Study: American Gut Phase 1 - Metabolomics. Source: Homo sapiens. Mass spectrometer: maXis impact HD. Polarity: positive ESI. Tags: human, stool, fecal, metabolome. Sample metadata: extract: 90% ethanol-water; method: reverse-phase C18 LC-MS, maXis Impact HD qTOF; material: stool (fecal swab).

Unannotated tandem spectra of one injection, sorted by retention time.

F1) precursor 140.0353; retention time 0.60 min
99.0469=6.8 116.9698=5.2 122.0245=13.9 125.0453=7.6 126.9619=5.5 140.0351=100.0

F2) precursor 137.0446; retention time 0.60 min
94.0416=9.4 109.0466=6.3 110.0320=13.6 110.9750=7.9 121.0657=22.7 137.0472=100.0

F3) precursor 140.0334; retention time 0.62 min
93.0678=7.1 122.0227=6.1 126.9644=7.4 140.0317=100.0

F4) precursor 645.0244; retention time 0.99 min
341.7677=27.8 357.2227=38.9 359.9991=31.1 366.2198=24.5 403.1953=20.0 449.9057=32.2
506.9402=35.6 560.8783=20.0 573.7339=31.1 587.1110=27.8 622.1423=44.5 643.0530=26.7
645.0298=100.0

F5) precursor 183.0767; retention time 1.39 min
96.9714=5.1 97.9702=27.5 98.9719=7.9 111.0569=7.1 127.9776=5.9 131.9695=5.1
136.9545=6.6 141.9586=100.0 155.0828=21.2 156.9736=7.7 159.9683=32.9 165.1239=4.3
167.0801=6.1 177.9779=4.8 183.0768=4.1

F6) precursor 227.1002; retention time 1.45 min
84.9483=9.2 87.0469=12.2 89.0601=8.5 103.0377=5.8 107.0667=11.2 112.0521=8.2
146.0556=7.1 161.9659=10.9 163.0935=18.7 163.9405=6.5 164.0979=8.5 181.0879=6.5
181.9561=6.8 191.0932=19.4 203.8647=8.5 204.9665=10.2 209.1003=100.0 227.0964=13.3

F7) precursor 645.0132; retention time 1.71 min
80.9472=70.0 145.0523=80.0 237.9126=56.7 305.2337=100.0 315.7921=73.4 324.1379=53.3
371.0379=53.3 387.9951=86.7 393.1002=56.7 408.0368=56.7 432.7829=60.0 444.9725=56.7
508.3318=70.0 513.2047=53.3 529.1583=76.7 596.0217=96.7

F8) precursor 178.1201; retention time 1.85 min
91.0556=11.5 106.0700=5.8 119.0498=24.3 123.0422=4.8 154.0426=3.5 158.9662=3.6
171.9501=4.2 178.1234=100.0

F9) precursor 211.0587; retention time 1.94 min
121.0666=7.8 151.1159=9.3 164.0967=6.3 168.9465=7.5 169.0825=8.1 176.9787=6.6
182.0350=10.2 188.9695=8.7 193.0989=8.4 195.1237=9.0 207.1158=5.4 208.0702=9.0
211.0567=100.0

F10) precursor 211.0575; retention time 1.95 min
111.0451=5.0 124.0764=5.5 125.9869=11.4 143.9808=4.3 155.1502=7.1 165.0948=6.9
165.1096=6.0 178.0468=6.9 180.0614=7.8 182.0093=5.5 192.1249=5.0 195.1271=5.5
211.0580=100.0

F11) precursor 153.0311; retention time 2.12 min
89.0060=24.4 98.0144=30.5 111.0186=19.1 114.9696=29.8 120.0266=76.3 132.9826=19.1
133.0350=100.0 140.9825=24.4 142.0376=27.5 153.0307=91.6

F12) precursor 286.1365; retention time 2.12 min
87.0427=6.4 103.0394=100.0 103.0744=5.4 104.0410=18.0 119.0715=14.8 147.0648=19.5
162.0955=5.7 163.0966=21.7 165.0758=6.6 191.0897=12.4 192.0902=11.9 221.1013=66.1
222.1072=34.3 223.1094=11.0 231.0861=14.8 267.1086=28.9 268.1131=20.0 269.1113=7.1

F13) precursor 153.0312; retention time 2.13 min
107.0174=31.9 108.0819=14.8 124.0247=12.4 133.0329=100.0 153.0290=66.7

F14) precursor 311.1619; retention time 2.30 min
96.0467=10.2 103.0384=13.3 146.0738=10.2 179.1108=8.9 193.0609=8.9 204.1028=8.6
216.0535=11.1 236.1368=8.9 237.1178=8.9 247.0434=11.7 249.1164=9.8 250.1073=8.6
253.1252=15.2 257.1243=9.2 297.1526=14.6 301.0740=9.2 309.1839=17.8 311.1616=100.0

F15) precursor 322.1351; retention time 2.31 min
119.0719=4.1 125.0255=3.8 135.0974=3.6 153.0419=7.5 178.0209=4.4 190.0682=3.6
203.0913=3.9 207.0523=4.7 214.9605=4.2 227.1413=3.8 245.0988=4.4 251.0784=3.5
256.1393=5.9 280.8786=4.2 309.9612=5.0 319.1306=7.1 320.0807=3.6 320.1393=100.0

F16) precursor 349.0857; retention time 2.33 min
115.0097=2.6 142.9966=2.4 159.0333=2.4 163.0296=2.0 177.0442=3.3 203.0594=5.9
221.0714=9.0 233.0665=2.1 247.0854=2.0 251.0794=2.4 265.0749=1.8 291.0755=11.4
294.0140=1.4 305.0886=2.2 347.1116=2.4 347.1755=1.9 347.2228=1.9 349.0846=100.0

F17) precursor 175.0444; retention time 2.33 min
108.0338=1.7 109.0667=1.5 117.0396=2.8 120.0223=1.7 120.0885=2.2 126.0443=3.1
133.0158=2.1 133.0342=12.3 137.0356=2.1 142.0419=2.6 145.0168=2.1 146.0411=36.3
147.0749=2.3 151.0295=2.9 155.0463=26.4 155.8015=1.7 160.0336=1.7 175.0447=100.0

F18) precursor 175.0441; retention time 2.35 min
98.0134=0.9 107.0188=1.2 108.0276=1.1 111.0085=1.3 114.9715=2.7 117.0394=1.9
120.0268=1.8 124.0266=1.4 126.0447=4.1 133.0143=1.6 133.0344=7.6 135.0464=1.0
137.0356=1.0 146.0420=22.7 149.9147=1.0 155.0466=16.6 160.1751=1.2 175.0441=100.0

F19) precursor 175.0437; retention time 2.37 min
86.0210=1.3 98.0111=1.3 103.0408=1.6 104.0300=3.5 113.0365=1.1 117.0383=1.6
124.0273=1.2 126.0441=2.0 132.0291=1.5 133.0339=4.9 137.0400=1.2 142.0362=1.3
146.0416=23.8 155.0471=13.4 162.0356=1.3 163.0226=1.7 169.0026=1.2 175.0443=100.0

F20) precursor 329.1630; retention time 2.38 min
87.0448=4.6 89.0602=3.2 103.0391=72.8 103.0751=11.7 104.0434=2.3 119.0697=2.5
133.0865=3.2 147.0652=10.1 163.0966=9.8 191.0923=25.4 207.1240=5.6 209.1002=6.7
235.1183=11.3 253.1266=2.5 265.1285=100.0 266.1315=14.5 311.1335=70.9 312.1364=7.3

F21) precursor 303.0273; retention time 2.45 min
87.0979=56.8 117.0705=65.9 123.0805=84.1 136.0726=59.1 155.0503=90.9 158.1215=100.0
171.9488=56.8 179.9683=65.9 186.0700=59.1 190.0674=77.2 206.1042=65.9 217.9562=61.3
237.1475=54.5 256.1079=70.4 266.1396=63.6 267.0737=59.1 283.1423=61.3 301.1662=63.6

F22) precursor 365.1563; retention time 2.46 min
156.9517=1.9 165.0979=1.9 189.0412=1.6 216.0814=1.7 261.0303=1.3 263.1215=1.4
284.1137=1.5 284.1896=1.4 285.2802=1.4 305.1571=3.9 306.1608=1.5 318.1515=1.6
324.1343=1.5 354.9839=1.8 355.0172=1.4 360.0857=1.6 363.1616=28.9 365.1574=100.0

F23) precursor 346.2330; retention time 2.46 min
89.0597=41.4 90.0636=3.2 133.0856=43.4 134.0896=3.2 177.1120=19.8 178.1154=2.5
221.1377=5.0 239.1461=2.7 283.1775=4.8 327.2013=100.0 328.2037=28.1 329.2077=3.9
344.2274=6.2

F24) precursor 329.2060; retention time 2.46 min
87.0443=3.0 89.0602=93.7 90.0633=5.6 131.0714=2.1 133.0858=92.9 134.0896=8.3
151.0976=2.1 177.1119=48.7 178.1157=3.5 221.1358=6.3 239.1485=4.7 283.1760=5.3
327.2010=100.0 329.2086=4.4

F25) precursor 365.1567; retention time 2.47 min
305.1564=8.9 363.1630=100.0 365.1588=35.4

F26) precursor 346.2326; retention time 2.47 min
89.0596=41.7 90.0636=2.8 133.0858=42.3 134.0881=2.9 177.1111=18.0 178.1152=3.2
221.1378=4.7 239.1482=4.1 283.1745=3.8 327.2006=100.0 328.2047=26.0 329.2064=4.2
344.2267=6.4

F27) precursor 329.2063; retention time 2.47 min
87.0443=2.2 89.0596=82.4 90.0626=4.0 133.0858=100.0 134.0882=7.8 177.1120=36.9
178.1152=4.8 221.1376=12.0 222.1444=2.1 239.1485=9.6 283.1720=6.3 327.2014=96.4

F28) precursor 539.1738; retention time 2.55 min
139.0825=8.7 181.0606=6.2 217.0817=6.4 217.9809=7.6 221.0703=5.5 253.2088=5.7
297.1386=6.9 311.1509=5.5 341.1081=6.2 352.1809=5.5 355.1186=7.1 357.0652=7.3
420.2352=9.9 442.9858=8.0 467.2998=7.1 493.2234=6.2 537.2372=5.5 539.1727=100.0

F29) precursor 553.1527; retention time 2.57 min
111.0506=8.0 175.0946=8.6 227.1794=8.9 236.1554=8.6 263.1269=11.2 307.1264=8.0
347.1689=8.3 362.9049=11.5 381.9713=8.6 410.0000=8.3 415.2306=11.2 417.1238=10.1
437.0818=9.5 445.0969=9.5 473.1938=100.0 473.9211=11.2 474.1989=19.5 553.1553=37.1

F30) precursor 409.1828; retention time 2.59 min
349.1821=14.1 350.1880=2.8 407.1880=100.0 409.1838=91.2

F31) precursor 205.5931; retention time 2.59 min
100.9887=6.7 101.0411=7.7 119.0024=10.9 126.0454=6.5 133.0829=6.3 139.0500=22.1
145.0192=35.9 148.0580=5.6 161.0034=5.4 161.0667=35.5 163.0281=15.9 171.0361=7.3
174.0704=6.7 177.0384=5.8 181.0358=6.3 181.0792=13.1 183.0784=100.0 189.0434=33.6

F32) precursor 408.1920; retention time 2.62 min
349.1824=56.7 350.1871=7.5 408.1913=100.0

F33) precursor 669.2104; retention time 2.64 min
103.0385=18.9 116.0282=2.3 133.0858=4.2 147.0640=4.5 156.0108=40.7 157.0150=2.7
177.1153=2.2 191.0923=3.1 235.1161=3.8 271.0317=100.0 272.0334=16.1 273.0291=9.4
279.1436=2.8 353.1784=14.1 354.1864=2.8 399.1850=51.6 400.1890=9.4

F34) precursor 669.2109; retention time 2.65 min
103.0396=21.8 103.0768=4.5 133.0860=3.6 147.0654=7.5 156.0112=46.2 157.0137=4.5
191.0939=6.3 235.1166=5.5 271.0313=100.0 272.0344=16.3 273.0296=6.1 279.1452=5.8
353.1796=14.8 354.1857=3.8 399.1137=3.0 399.1867=64.8 400.1898=11.9 401.1952=2.8

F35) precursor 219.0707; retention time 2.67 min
103.0394=1.3 117.0390=1.5 135.0509=1.4 139.0517=10.3 142.0479=1.6 146.0407=8.4
148.0536=1.7 151.0282=2.5 152.0608=3.3 155.0453=3.0 159.0470=5.8 161.0621=2.8
168.0544=25.4 181.0634=10.7 190.0668=24.8 191.0690=1.7 196.0720=1.6 219.0711=100.0

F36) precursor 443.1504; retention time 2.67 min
103.0406=2.0 107.0497=1.7 165.0499=1.9 173.0807=2.0 286.7220=2.2 287.1451=1.6
345.1518=2.7 385.1423=31.3 386.1437=5.0 387.1497=2.0 394.1764=2.0 395.0208=1.8
399.1162=1.5 399.1646=2.7 423.1436=2.0 441.2300=1.6 441.4914=1.5 443.1499=100.0

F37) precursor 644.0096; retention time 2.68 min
247.1064=33.3 250.0746=36.4 251.1239=40.4 281.0373=27.3 303.1292=32.3 473.0321=32.3
474.1929=28.3 483.9399=40.4 519.0013=27.3 527.0848=32.3 537.1207=28.3 547.0743=31.3
553.4897=27.3 583.9156=33.3 640.9942=33.3 641.2427=44.4 642.2485=42.4 644.0131=100.0

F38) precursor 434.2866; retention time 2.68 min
89.0601=38.2 90.0633=2.2 133.0857=42.6 134.0889=3.7 177.1119=21.5 221.1376=7.2
265.1631=3.0 327.2016=2.5 371.2277=3.8 415.2537=100.0 416.2583=25.9 417.2608=7.2
432.2801=31.7 434.2838=2.3

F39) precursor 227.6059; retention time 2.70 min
100.9918=16.2 103.0203=7.5 118.0472=11.2 137.0414=8.4 139.0518=26.7 145.0154=49.8
145.9306=10.3 155.0527=8.9 161.0630=29.2 163.0286=11.4 163.9432=7.5 168.9028=8.0
183.0813=22.4 189.0431=62.8 205.0930=100.0 206.0914=9.6 207.0548=24.4 208.0585=10.0

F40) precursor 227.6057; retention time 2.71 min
117.0432=9.9 126.9583=5.8 139.0509=17.1 145.0166=37.1 148.0574=19.8 152.0593=6.0
161.0661=49.9 163.0282=7.6 163.9402=14.8 171.0297=5.4 181.0394=12.6 183.0767=40.2
189.0453=30.3 190.0551=6.6 196.0864=5.8 205.0923=100.0 206.0389=6.0 207.0560=8.9

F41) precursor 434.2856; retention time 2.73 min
89.0596=33.5 90.0628=2.0 133.0858=37.7 134.0888=2.6 177.1113=17.3 221.1379=6.5
265.1635=2.8 327.1999=2.9 371.2290=3.3 415.2536=100.0 416.2573=20.5 417.2612=4.0
432.2796=30.2

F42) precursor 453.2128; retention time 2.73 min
393.2091=12.3 394.2131=2.3 451.2148=100.0 453.2136=8.2

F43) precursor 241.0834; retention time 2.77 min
117.0389=3.2 130.0371=1.8 139.0522=5.2 146.0419=8.4 159.0490=7.7 161.0656=7.7
168.0556=8.8 181.0609=9.1 182.0698=2.2 183.0775=11.2 189.0443=3.9 190.0676=10.4
203.0738=9.7 207.0538=5.1 212.0811=22.0 213.0838=2.1 218.0878=3.0 241.0835=100.0

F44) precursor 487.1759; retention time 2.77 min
162.9949=1.3 343.1234=1.3 361.1803=1.6 385.1422=1.1 389.1865=1.2 400.4565=1.2
428.4770=1.0 429.1720=22.4 430.1737=6.0 431.1742=1.4 443.1808=1.3 443.2101=1.2
467.1689=1.5 468.1739=1.7 484.1680=1.9 484.2591=1.0 485.1545=1.4 487.1758=100.0

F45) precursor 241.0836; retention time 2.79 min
90.0632=3.3 103.0380=4.3 113.0373=3.9 117.0374=3.9 132.0479=3.0 147.0394=3.2
159.0501=4.4 161.0622=3.8 168.0536=12.6 183.0737=3.2 189.9403=2.7 190.0664=14.5
194.0902=3.7 203.0758=11.4 212.0785=27.3 218.0808=4.9 238.7615=3.3 241.0830=100.0

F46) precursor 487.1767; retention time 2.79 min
140.9152=3.6 185.1383=3.7 192.0634=3.4 222.0755=3.0 312.8970=2.9 316.2573=3.5
318.7818=3.0 387.0836=3.0 395.1277=3.5 426.2305=3.7 429.1705=23.3 430.1690=14.1
431.1757=3.7 467.1664=9.3 483.2668=7.2 484.2741=71.6 485.2722=13.7 487.1752=100.0

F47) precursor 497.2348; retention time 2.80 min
159.0372=1.2 169.1219=1.1 172.9830=1.2 187.0071=1.0 212.8755=1.6 273.0457=1.1
337.0975=1.3 343.0799=1.2 364.0933=1.0 394.0942=1.0 407.1980=1.0 408.1966=1.0
437.2380=2.7 447.1179=1.4 480.1661=1.3 495.2297=11.6 495.2984=1.5 497.2354=100.0

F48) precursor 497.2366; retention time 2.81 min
437.2362=11.3 438.2402=2.6 495.2419=100.0 497.2379=17.3

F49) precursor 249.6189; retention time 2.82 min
133.0876=7.1 139.0497=12.8 142.9990=9.0 144.0784=8.2 145.0178=24.5 161.0688=13.0
174.0722=6.8 183.0771=39.9 189.0430=29.1 189.9722=9.5 190.7963=7.9 196.0822=7.1
205.0928=34.2 207.0554=57.8 226.7932=8.4 227.0323=7.5 227.1029=100.0 233.0723=38.6

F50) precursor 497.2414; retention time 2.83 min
437.2354=13.4 438.2381=3.1 495.2410=100.0 497.2446=6.7

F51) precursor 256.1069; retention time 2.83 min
121.0290=8.9 147.0376=15.8 152.0575=20.6 155.0428=9.1 161.0643=25.6 171.0116=12.7
174.0709=17.5 176.1135=10.5 183.0764=37.1 185.0310=9.3 196.0834=13.6 205.0887=21.5
207.0554=12.0 214.9707=8.9 221.0571=9.1 227.1042=16.5 237.0660=10.8 256.1097=100.0

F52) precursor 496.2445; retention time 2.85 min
437.2364=56.8 438.2395=9.9 496.2449=100.0

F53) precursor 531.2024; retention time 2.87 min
99.9887=0.7 133.0860=0.7 181.0356=0.6 209.0776=1.2 233.0557=0.9 253.1042=0.7
343.8753=0.6 381.1456=0.7 405.2132=0.9 473.1960=28.4 474.2002=6.6 475.2004=0.7
487.2176=1.1 511.2029=1.2 528.1703=0.7 529.1846=2.0 531.2021=100.0

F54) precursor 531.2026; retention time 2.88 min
115.9606=0.9 142.0569=0.8 162.9998=0.9 233.0616=1.6 279.1077=0.9 305.0090=1.2
473.1971=22.1 474.0540=0.9 474.2060=4.2 475.2036=1.9 511.1872=2.4 523.1180=0.8
525.1893=0.9 528.1893=2.6 528.2962=21.1 529.1840=1.4 529.2908=2.9 531.2018=100.0

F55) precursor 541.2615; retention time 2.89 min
116.0725=0.9 159.9840=1.0 216.0610=0.9 263.0594=1.3 275.0681=0.9 285.0192=0.9
289.1006=0.9 291.1089=0.9 293.0695=1.9 309.0686=1.1 317.1047=0.9 438.1075=1.4
451.2107=1.0 485.9656=0.9 486.3284=1.0 539.1588=1.3 539.2690=13.8 541.2621=100.0

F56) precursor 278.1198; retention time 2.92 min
133.0186=9.7 146.0443=15.9 148.0618=4.5 152.0630=9.7 159.0517=8.1 161.0640=23.4
168.0548=13.4 174.0757=15.1 183.0777=16.4 189.0448=6.9 196.0860=15.3 203.0717=4.7
205.0900=11.0 225.0869=13.2 226.0895=5.3 227.1039=17.8 249.1138=11.9 278.1199=100.0

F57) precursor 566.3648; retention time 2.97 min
87.0446=2.7 89.0597=32.2 133.0856=32.0 134.0890=2.0 177.1117=14.3 221.1383=4.7
265.1645=3.2 309.1901=2.3 547.3322=65.6 548.3357=19.0 549.3388=4.2 564.3590=100.0
566.3661=6.0

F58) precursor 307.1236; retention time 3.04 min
89.0615=21.3 103.0373=10.7 133.0857=19.8 144.0768=11.7 145.0158=9.1 146.0408=18.4
159.0519=14.2 166.0912=6.1 168.0539=26.1 181.0632=10.7 183.0809=9.3 203.0759=17.0
205.0968=7.4 225.0876=7.0 247.0990=14.5 256.1039=13.6 284.1089=10.1 307.1227=100.0

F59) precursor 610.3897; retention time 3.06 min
87.0442=2.8 89.0597=26.1 133.0858=30.2 134.0891=2.5 177.1122=10.7 221.1387=3.2
265.1632=2.3 591.3581=45.1 592.3625=13.5 593.3654=2.9 608.3849=100.0 610.3906=5.9

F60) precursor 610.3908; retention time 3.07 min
87.0445=4.1 89.0597=28.3 133.0857=29.8 134.0874=2.1 177.1123=11.2 221.1387=3.2
265.1624=2.6 591.3586=45.8 592.3610=12.2 593.3592=3.0 608.3849=100.0 610.3885=7.8

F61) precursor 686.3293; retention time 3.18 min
569.3130=13.9 570.3165=3.9 627.3203=50.7 628.3241=13.7 629.3221=2.7 683.3850=2.2
686.3295=100.0

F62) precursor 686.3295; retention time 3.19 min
569.3140=16.1 570.3189=3.5 583.2983=2.2 627.3206=61.3 628.3228=16.4 629.3245=3.6
683.3813=1.8 686.3305=100.0

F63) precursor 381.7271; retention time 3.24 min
89.0599=100.0 102.0680=8.6 133.0856=80.6 144.0771=34.5 155.0976=16.8 166.0893=44.7
177.1128=27.3 188.1028=30.2 199.1262=6.2 210.1154=23.0 221.1402=19.4 232.1347=13.9
254.1457=5.4 283.1680=5.7 359.1844=7.8 362.2247=18.0 373.2145=44.8 373.7122=12.7

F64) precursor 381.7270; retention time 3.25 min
89.0592=84.7 124.0798=8.9 133.0858=100.0 144.0781=33.3 155.0997=9.9 166.0899=42.8
173.0824=7.1 177.1117=34.1 188.1035=39.9 210.1159=34.4 221.1391=11.8 232.1321=15.1
233.0674=6.1 254.1446=11.0 362.2231=8.4 362.7240=20.8 373.2146=46.3 373.7144=9.6

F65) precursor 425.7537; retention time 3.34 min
89.0600=91.7 133.0856=100.0 144.0777=32.4 155.0979=9.5 166.0890=51.4 177.1120=59.4
188.1044=36.9 199.1251=20.0 210.1157=33.0 221.1406=18.5 232.1284=29.9 243.1515=9.8
254.1414=15.7 406.2496=28.7 406.7577=14.5 414.7640=10.6 417.2416=73.4 417.7436=28.8

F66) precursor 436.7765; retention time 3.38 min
89.0595=42.1 102.0670=3.8 124.0814=5.4 133.0854=68.4 146.0923=3.8 155.0998=4.8
166.0904=6.6 177.1107=33.4 188.1032=12.3 199.1248=9.0 221.1365=19.6 230.1511=4.2
232.1325=4.0 243.1512=6.7 265.1683=4.7 428.2637=10.5 428.7595=5.9 435.2194=100.0

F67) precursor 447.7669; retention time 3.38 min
89.0596=100.0 133.0847=77.3 144.0765=35.1 166.0885=28.1 177.1120=46.3 188.1047=41.6
210.1161=18.6 221.1357=20.8 232.1264=15.3 254.1447=16.5 359.1470=9.6 423.1683=11.9
428.2654=12.2 428.7628=12.3 436.7828=17.3 439.2550=57.4 439.7544=27.9 440.2632=16.4

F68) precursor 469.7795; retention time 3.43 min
89.0594=100.0 133.0855=60.0 144.0768=23.8 155.0971=19.2 177.1123=47.1 188.1052=30.4
199.1228=10.5 210.1179=20.7 221.1396=49.1 232.1303=17.3 254.1467=14.8 265.1633=11.8
450.2801=20.6 458.8034=13.6 459.2909=13.4 461.2679=84.9 461.7689=24.1 462.2825=12.1

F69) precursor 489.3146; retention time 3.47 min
89.0580=94.5 133.0853=100.0 134.0895=20.6 166.0913=17.6 177.1121=32.1 188.1058=15.4
199.1286=14.8 221.1393=35.2 232.1304=20.5 254.1432=23.2 265.1653=20.1 472.2825=26.7
480.8012=35.1 483.2826=51.3 483.7818=36.2 487.2389=19.6 487.2620=24.8 487.7251=20.3

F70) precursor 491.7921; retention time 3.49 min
89.0598=92.4 90.0636=14.9 133.0853=100.0 144.0764=12.7 166.0890=32.9 177.1078=41.3
188.1026=14.1 210.1185=40.9 221.1368=26.9 232.1301=15.8 254.1440=18.4 298.1685=13.0
480.7984=22.4 481.3051=18.4 483.2812=46.5 483.7791=22.6 484.2851=14.1 491.7922=21.6

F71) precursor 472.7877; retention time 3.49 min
80.0549=20.8 87.0450=14.6 89.0606=100.0 102.0681=17.1 103.0418=21.2 131.0682=10.7
133.0862=80.1 146.0998=8.4 155.0990=21.8 164.1033=9.3 168.1114=8.7 177.1115=73.9
188.1053=8.9 191.0922=11.2 199.1264=32.9 221.1393=23.0 243.1509=11.6 287.1803=8.9

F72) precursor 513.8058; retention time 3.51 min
89.0598=100.0 133.0856=85.3 144.0742=13.8 166.0876=17.0 177.1120=48.4 188.1037=28.1
199.1233=15.5 210.1188=28.8 221.1386=26.2 232.1304=24.6 254.1433=20.0 265.1624=11.7
502.8164=25.0 503.3124=21.5 503.8191=23.6 505.2955=57.1 505.7878=26.1 513.8063=45.8

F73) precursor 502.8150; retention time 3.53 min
87.0458=22.0 89.0598=75.6 103.0399=20.1 124.0818=19.2 133.0851=88.4 134.0909=12.5
155.0983=12.3 159.1033=10.2 166.0913=23.4 175.0977=17.6 177.1134=100.0 199.1261=14.3
217.1051=12.8 221.1369=34.6 239.1152=11.2 472.2532=19.3 494.8042=19.4 501.2556=44.7

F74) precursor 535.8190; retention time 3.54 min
89.0610=69.0 133.0862=100.0 144.0771=14.3 166.0891=15.7 175.0952=13.4 177.1121=70.9
188.1061=42.6 210.1169=20.8 221.1389=11.6 254.1391=38.0 265.1615=15.5 524.8282=39.8
525.3241=20.6 527.3049=55.5 527.8027=22.4 528.3095=14.4 533.8339=13.0 535.8124=46.1
